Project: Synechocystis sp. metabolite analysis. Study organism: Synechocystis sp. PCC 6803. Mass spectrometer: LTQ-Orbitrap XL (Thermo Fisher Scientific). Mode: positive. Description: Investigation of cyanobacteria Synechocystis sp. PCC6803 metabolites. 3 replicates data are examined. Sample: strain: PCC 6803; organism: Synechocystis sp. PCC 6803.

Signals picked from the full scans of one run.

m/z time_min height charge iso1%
810.4149 5.02 1.5e8 2 87
235.1803 5.02 1.5e8 1 15
609.2803 5.02 1.2e8 1 35
821.4053 5.02 2.8e7 2 89
376.0378 5.02 2.5e7 1 13
540.6121 5.02 1.7e7 3 86
380.0320 5.02 7.9e6 1 14
553.2608 5.02 7.6e6 3 82
415.1974 5.02 6.1e6 2 27
843.4536 5.02 4.8e6 - -
415.4481 5.02 3.8e6 - -
607.2648 5.02 3.6e6 1 30
547.9358 5.02 3.1e6 3 113
1619.8221 5.02 2.9e6 1 125
1115.0528 5.02 2.9e6 - -
411.2031 5.02 2.8e6 - -
1080.5515 5.02 2.5e6 3 124
586.6348 5.02 2.4e6 3 74
411.4538 5.02 2.2e6 - -
625.2752 5.02 1.8e6 - -
810.9455 5.02 9.6e5 - -
236.1776 5.02 9.0e5 - -
579.2695 5.02 8.7e5 - -
534.9355 5.02 8.4e5 3 88
891.4402 5.02 3.0e5 - -
1255.5321 5.02 2.9e5 - -
641.2701 5.02 2.7e5 - -
745.5017 5.12 4.8e5 - -
174.1277 5.17 1.6e6 1 9
1118.7228 5.17 1.3e6 1 62
1146.7539 5.17 1.1e6 1 70
170.0964 5.17 8.6e5 1 9
817.5129 5.17 5.1e5 1 49
835.5247 5.17 4.2e5 1 45
810.5394 5.17 3.3e5 - -
175.0899 5.17 3.2e5 - -
833.5068 5.17 3.1e5 1 49
249.2059 5.17 2.9e5 1 14
687.5517 5.22 9.6e5 - -
761.4965 5.22 3.0e5 1 41
